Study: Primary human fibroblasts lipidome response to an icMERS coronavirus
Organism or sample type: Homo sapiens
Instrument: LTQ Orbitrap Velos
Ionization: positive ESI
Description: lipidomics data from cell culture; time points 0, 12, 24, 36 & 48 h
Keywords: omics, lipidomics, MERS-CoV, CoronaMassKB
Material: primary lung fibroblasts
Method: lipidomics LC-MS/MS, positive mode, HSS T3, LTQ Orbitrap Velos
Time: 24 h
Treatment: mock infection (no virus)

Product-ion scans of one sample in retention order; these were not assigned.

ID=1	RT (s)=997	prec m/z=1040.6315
mass/charge	rel. int.
1023.5819	100
919.5419	27
477.2742	10
329.1854	10
979.5895	4
521.1008	3
251.0827	3
741.4614	3
397.2420	3
353.1461	2

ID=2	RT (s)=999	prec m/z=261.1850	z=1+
mass/charge	rel. int.
177.1164	100
163.1288	49
243.1385	44
135.0904	43
149.1143	41
205.1730	32
191.1872	29
244.1630	16
187.1392	13
203.2356	11

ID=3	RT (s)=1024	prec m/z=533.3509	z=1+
mass/charge	rel. int.
515.4904	100
516.5824	63
475.3877	58
339.3691	42
473.3901	41
435.3971	37
477.3897	36
474.4638	36
361.3453	33
413.4173	32

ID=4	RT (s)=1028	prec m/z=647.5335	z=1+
mass/charge	rel. int.
535.4790	100
508.4529	67
600.6646	33
629.5021	12
526.5892	10
509.4621	9
601.6178	8
536.5012	8
630.3806	6
638.9919	5

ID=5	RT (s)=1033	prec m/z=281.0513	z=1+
mass/charge	rel. int.
263.2163	100
245.2299	21
235.2112	16
155.1171	8
223.1840	6
239.2739	4
97.1276	3
123.0741	3
151.1572	3
153.1006	3

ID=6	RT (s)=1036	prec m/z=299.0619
mass/charge	rel. int.
271.2828	100
109.1012	81
270.9425	80
95.0850	80
281.1873	72
97.1019	60
282.1456	60
270.2771	58
150.0941	58
131.1383	57

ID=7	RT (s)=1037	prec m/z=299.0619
mass/charge	rel. int.
281.2477	100
282.2466	49
283.1508	42
263.2021	25
253.2604	23
239.2795	10
245.2747	7
153.1125	7
257.2463	6
183.1740	6

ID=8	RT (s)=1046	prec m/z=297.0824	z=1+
mass/charge	rel. int.
279.2374	100
219.1033	71
151.0415	33
261.3247	30
137.0208	27
281.1154	16
179.1072	15
193.0490	14
205.2331	12
251.2336	12

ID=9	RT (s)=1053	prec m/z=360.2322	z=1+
mass/charge	rel. int.
342.2712	100
315.1698	99
343.2191	99
275.0220	60
240.7868	49
242.0207	47
317.1507	42
299.0968	42
149.9969	41
296.8207	40

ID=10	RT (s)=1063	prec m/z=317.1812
mass/charge	rel. int.
117.9977	100
117.0047	79
299.2118	27
118.9748	25
195.1248	14
194.0865	12
193.1227	6
149.0892	5
261.1576	4
271.2426	4

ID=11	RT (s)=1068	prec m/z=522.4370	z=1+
mass/charge	rel. int.
505.3556	100
289.1516	20
144.9579	12
361.1726	9
433.2632	7
217.0536	7
503.7190	3
183.9851	2
477.4402	2

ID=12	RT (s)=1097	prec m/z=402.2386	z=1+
mass/charge	rel. int.
283.3235	100
318.3482	86
385.4492	86
357.3193	57
339.3204	30
321.2256	22
307.3283	21
281.2409	19
366.3629	18
143.1331	17

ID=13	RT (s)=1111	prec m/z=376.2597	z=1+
mass/charge	rel. int.
358.3382	100
359.3243	89
217.9871	23
331.2190	22
293.3192	21
292.3453	18
316.2120	16
302.2686	14
291.0839	12
348.4177	11

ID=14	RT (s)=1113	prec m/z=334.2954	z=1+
mass/charge	rel. int.
130.9682	100
113.0398	29
85.0420	25
316.2539	21
83.0341	19
233.2622	17
212.1275	13
274.1640	12
249.9205	11
111.0975	9

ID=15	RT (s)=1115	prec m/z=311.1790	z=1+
mass/charge	rel. int.
233.1377	100
293.2305	39
205.1554	29
275.2904	27
105.0103	27
167.0886	20
151.0998	19
134.9513	13
181.0722	12
193.1880	12

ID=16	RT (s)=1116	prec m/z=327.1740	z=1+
mass/charge	rel. int.
251.0499	100
309.2579	94
221.1411	63
105.0485	51
249.2354	44
209.0857	41
223.0990	38
271.2018	25
183.0697	21
117.1001	21

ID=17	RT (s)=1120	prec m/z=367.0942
mass/charge	rel. int.
309.0085	100
349.3512	90
340.1402	35
241.0098	27
331.4003	11
321.1803	11
307.1806	10
245.1958	7
311.2131	7
339.3198	7

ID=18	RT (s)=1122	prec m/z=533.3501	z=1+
mass/charge	rel. int.
515.2841	100
525.2677	91
516.3801	72
413.2235	42
473.3552	37
475.3891	34
488.5630	27
477.2328	27
313.3207	26
315.3671	24

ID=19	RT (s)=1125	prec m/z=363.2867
mass/charge	rel. int.
363.2868	100
307.1094	35
251.0469	22
133.0861	2
109.1010	1
195.1243	1
121.1013	1
149.0242	1
113.0995	1
225.9491	1

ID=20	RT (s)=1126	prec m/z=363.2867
mass/charge	rel. int.
307.1245	100
345.2804	30
195.1262	10
251.1021	7
133.0942	6
346.2855	5
305.2733	4
303.1777	4
317.3906	3
257.2693	3

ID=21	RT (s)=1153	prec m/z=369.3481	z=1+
mass/charge	rel. int.
351.3791	100
327.2587	45
308.3367	40
106.0020	31
352.3705	30
309.2894	23
324.2716	19
107.0338	19
247.2260	16
313.2741	15

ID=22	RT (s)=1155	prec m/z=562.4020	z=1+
mass/charge	rel. int.
544.3945	100
477.3918	65
545.6540	59
517.4333	28
553.6138	28
323.2223	26
499.3803	21
283.3277	17
375.4559	16
503.8156	15

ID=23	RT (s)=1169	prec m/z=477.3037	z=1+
mass/charge	rel. int.
421.3132	100
420.2952	32
365.2187	11
459.3076	7
419.4330	6
364.2340	5
460.3560	4
417.4135	2
434.3566	2
432.4085	1

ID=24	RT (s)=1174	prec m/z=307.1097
mass/charge	rel. int.
251.0426	100
289.1898	69
249.2475	15
279.2286	12
205.2166	11
209.2174	10
149.1094	9
153.1337	8
261.3300	8
237.2179	8

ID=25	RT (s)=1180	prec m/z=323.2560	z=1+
mass/charge	rel. int.
305.2660	100
268.1796	43
287.3435	15
123.0534	11
97.0733	10
267.1923	10
211.1693	10
263.3123	9
109.1313	8
151.1240	7

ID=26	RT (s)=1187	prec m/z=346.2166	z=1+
mass/charge	rel. int.
207.1689	100
311.2144	83
329.3938	9
233.1638	8
202.2513	7
287.1579	7
300.7343	6
272.3210	4
286.2511	4
181.1705	3

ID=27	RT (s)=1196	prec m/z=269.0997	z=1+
mass/charge	rel. int.
251.2080	100
233.2276	78
149.0416	18
123.1457	14
111.1201	14
125.1116	11
167.1786	10
191.2370	9
109.1328	8
209.1673	6

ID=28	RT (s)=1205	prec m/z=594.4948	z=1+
mass/charge	rel. int.
577.4829	100
183.9764	40
289.1289	33
145.0722	19
576.2097	15
361.3944	11
217.1100	9
433.3081	9
505.5338	7
534.4380	6

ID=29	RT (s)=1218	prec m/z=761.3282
mass/charge	rel. int.
184.0291	100
743.4716	21
744.4582	17
703.4482	15
676.5952	14
576.6119	14
184.9816	13
686.5671	10
749.8888	10
355.8685	8

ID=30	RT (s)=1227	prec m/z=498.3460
mass/charge	rel. int.
480.4196	100
437.3156	26
184.0764	15
481.4641	15
185.1118	7
104.1098	6
435.3857	5
478.4821	5
186.0747	4
438.4083	3

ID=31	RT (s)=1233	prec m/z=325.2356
mass/charge	rel. int.
325.2356	100
220.0883	3
105.0696	3
123.1170	2
282.3173	2
221.0962	2
109.1011	2
269.1739	2
307.2627	2
265.9881	2

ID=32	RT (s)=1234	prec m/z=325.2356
mass/charge	rel. int.
307.2914	100
298.3151	44
308.3577	20
269.2281	18
123.1244	17
289.3004	16
281.3216	15
297.2418	12
282.3198	10
265.1836	9

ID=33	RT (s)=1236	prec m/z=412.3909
mass/charge	rel. int.
301.1403	100
242.0946	96
273.1814	58
128.9537	47
91.9489	33
193.1744	32
408.3477	31
298.9020	30
150.9036	29

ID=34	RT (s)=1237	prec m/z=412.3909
mass/charge	rel. int.
394.2812	100
395.2698	89
367.2788	39
269.1493	24
301.2437	21
352.3559	17
349.4314	14
365.4361	13
313.1940	13
403.3151	12

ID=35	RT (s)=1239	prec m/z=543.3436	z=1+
mass/charge	rel. int.
485.2902	100
526.4334	52
525.4185	50
534.1891	28
508.4474	20
483.3250	12
507.5471	9
496.4534	9
453.4920	8
501.4321	8

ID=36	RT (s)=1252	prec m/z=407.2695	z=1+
mass/charge	rel. int.
389.2991	100
349.3336	35
347.3392	25
305.2157	17
239.1859	17
390.2783	16
291.2458	15
375.3033	13
351.4317	9
363.4350	9

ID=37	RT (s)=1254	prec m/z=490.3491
mass/charge	rel. int.
472.4193	100
473.4738	83
427.4030	41
432.3216	40
430.0541	30
227.2266	26
301.2452	25
434.3623	22
335.3611	22
243.2258	21

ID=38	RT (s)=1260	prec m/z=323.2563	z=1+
mass/charge	rel. int.
305.2684	100
265.2518	34
287.3394	21
123.1215	14
281.2117	9
306.2288	9
109.0880	8
263.3317	8
253.2112	7
151.0259	7

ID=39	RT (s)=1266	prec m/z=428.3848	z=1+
mass/charge	rel. int.
383.4256	100
341.0446	90
318.9590	84
410.3826	70
365.3783	69
411.3647	59
393.1520	45
359.1156	39
269.2591	37
309.3075	28

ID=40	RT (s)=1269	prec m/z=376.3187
mass/charge	rel. int.
359.3031	100
358.2255	64
345.3412	23
348.4115	21
302.2527	19
331.3156	18
360.2372	15
193.9683	13
321.1745	13
113.0528	11

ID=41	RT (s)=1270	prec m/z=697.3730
mass/charge	rel. int.
639.4903	100
448.8527	15
680.4214	8
340.0810	6
638.5259	5
549.9086	4
599.5466	4
663.6138	4
640.4950	3
679.4024	3

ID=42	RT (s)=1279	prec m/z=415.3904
mass/charge	rel. int.
344.9763	100
167.1042	88
359.1783	42
326.9667	36
345.9768	34
128.9539	15
286.8934	11
366.0301	11
95.0852	10

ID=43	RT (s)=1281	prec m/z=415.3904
mass/charge	rel. int.
352.2912	100
336.3670	55
397.3279	53
335.3331	44
210.2019	29
327.1309	17
142.1300	17
398.3020	16
359.2943	15
212.2482	15

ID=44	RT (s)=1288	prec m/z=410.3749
mass/charge	rel. int.
350.3506	100
392.3760	21
352.3581	18
369.2416	10
393.3232	10
368.2818	4
348.4279	4
148.0869	4
364.3641	3
365.3594	3

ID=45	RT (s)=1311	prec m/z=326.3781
mass/charge	rel. int.
326.3781	100
298.3103	18
266.9888	1

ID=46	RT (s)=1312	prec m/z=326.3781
mass/charge	rel. int.
326.3771	100
298.2849	97
250.9554	21
308.2897	19
309.3009	13
299.3507	9
291.3090	7
267.2512	5
266.0873	4
281.2370	4

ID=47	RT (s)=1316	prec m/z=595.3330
mass/charge	rel. int.
586.5950	100
577.5394	37
537.4179	25
535.2647	25
536.5264	19
511.1632	15
510.0455	14
375.2880	12
563.2854	11
435.4520	8

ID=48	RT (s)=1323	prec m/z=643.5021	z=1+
mass/charge	rel. int.
643.5017	100
531.3763	39
445.3156	21
557.4407	12
489.3784	9
377.2536	3
475.3160	3
501.3796	2
378.2582	1
570.4473	1

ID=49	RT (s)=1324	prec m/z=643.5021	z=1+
mass/charge	rel. int.
531.3856	100
557.4495	20
445.3237	15
378.2872	6
475.3010	5
501.3350	4
626.5556	4
583.2591	3
587.3822	3
532.3922	3

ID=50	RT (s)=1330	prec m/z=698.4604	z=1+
mass/charge	rel. int.
649.4800	100
664.4979	95
666.5493	28
648.4919	22
600.5883	7
621.4974	6
681.5295	5
184.0371	5
680.4725	4
640.6324	4

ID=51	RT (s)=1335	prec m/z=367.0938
mass/charge	rel. int.
349.3099	100
109.1009	37
160.0437	36
245.1501	31
344.3585	31
307.2630	30
293.2094	29
332.2050	28
217.0631	27
192.1846	26

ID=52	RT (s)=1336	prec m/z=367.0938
mass/charge	rel. int.
349.2856	100
309.0373	70
340.0808	24
307.3430	16
348.3497	10
335.3065	10
311.2092	8
321.2419	8
331.3371	7
281.1869	6

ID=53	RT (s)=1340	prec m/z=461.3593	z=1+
mass/charge	rel. int.
418.2408	100
461.3624	75
176.9928	21
417.2363	17
443.3522	7
141.0825	7
196.1330	6
414.7443	6
319.1810	5
240.2330	5

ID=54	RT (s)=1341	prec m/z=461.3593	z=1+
mass/charge	rel. int.
443.2877	100
418.2400	93
452.8498	53
416.9852	40
444.3785	28
401.2971	28
374.3896	20
400.3752	18
419.3120	18
405.3508	15

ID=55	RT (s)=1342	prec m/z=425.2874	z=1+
mass/charge	rel. int.
408.3270	100
407.3445	93
365.2888	76
389.2728	30
369.2318	23
367.1904	23
226.1543	20
341.2439	19
309.2201	18
384.9956	17

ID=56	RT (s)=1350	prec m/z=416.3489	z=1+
mass/charge	rel. int.
399.4662	100
398.3549	95
361.3102	32
295.2626	30
371.2650	28
177.0034	20
372.0878	17
311.2811	13
345.4175	12
329.2307	12

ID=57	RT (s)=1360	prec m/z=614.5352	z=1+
mass/charge	rel. int.
502.4600	100
475.4132	66
503.4451	22
597.5504	15
614.5397	15
460.4296	12
501.4663	9
476.4977	6
596.4080	6
415.3734	4

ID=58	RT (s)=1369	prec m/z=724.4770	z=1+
mass/charge	rel. int.
675.5477	100
690.5227	100
692.4590	49
674.6042	30
637.5285	15
647.5965	14
715.5451	9
184.0341	7
520.3873	7
707.6633	6

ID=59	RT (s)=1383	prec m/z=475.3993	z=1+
mass/charge	rel. int.
363.2501	100
321.2328	20
460.4752	18
364.2679	11
403.4162	8
419.3011	5
209.1580	5
457.3782	4
461.3761	4
322.3536	3

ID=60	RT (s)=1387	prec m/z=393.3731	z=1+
mass/charge	rel. int.
375.3768	100
376.3678	39
151.0792	19
357.4142	18
123.0585	10
191.1742	8
337.3716	7
149.0739	6
109.0339	6
281.2429	6
